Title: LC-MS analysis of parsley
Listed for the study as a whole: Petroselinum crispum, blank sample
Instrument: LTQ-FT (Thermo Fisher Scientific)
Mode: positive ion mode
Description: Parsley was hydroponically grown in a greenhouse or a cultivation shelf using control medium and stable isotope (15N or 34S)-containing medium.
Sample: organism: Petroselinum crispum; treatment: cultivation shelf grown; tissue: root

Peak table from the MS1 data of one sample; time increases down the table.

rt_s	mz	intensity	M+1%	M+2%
3731	451.0699	5.6e4	-	-
3733	425.3138	9.8e4	-	-
3733	559.4522	8.7e4	-	-
3733	368.6057	7.4e4	-	-
3733	437.2106	7.2e4	-	-
3733	584.2640	6.1e4	-	-
3733	566.3733	5.6e4	-	-
3733	274.1017	4.9e4	-	-
3733	566.3849	4.2e4	-	-
3733	552.2923	4.1e4	-	-
3733	567.3910	3.4e4	-	-
3734	491.2219	1.3e5	-	-
3734	566.1953	1.2e5	28	-
3734	566.2996	1.2e5	27	-
3734	568.6384	1.1e5	-	-
3734	921.4906	1.1e5	-	-
3734	562.1672	1.0e5	-	-
3734	570.3951	9.7e4	-	-
3734	273.1310	9.4e4	-	-
3734	566.1605	9.2e4	-	-
3734	615.7916	8.8e4	-	-
3734	419.2005	8.7e4	-	-
3734	566.1681	8.6e4	-	-
3734	566.3150	8.5e4	42	-
3734	566.1878	8.3e4	42	-
3734	957.1283	7.9e4	-	-
3734	570.3818	7.8e4	-	-
3734	241.1589	7.4e4	-	-
3734	566.3616	7.2e4	-	-
3734	559.8874	6.8e4	-	-
3734	566.3539	6.7e4	-	-
3734	570.2664	6.4e4	-	-
3734	566.1454	6.1e4	55	-
3734	566.1376	6.1e4	51	-
3734	516.7275	5.8e4	-	-
3734	566.1184	5.7e4	56	-
3734	562.1818	5.7e4	165	-
3734	562.1553	5.6e4	89	-
3734	566.1300	4.9e4	72	-
3734	566.3654	4.4e4	-	-
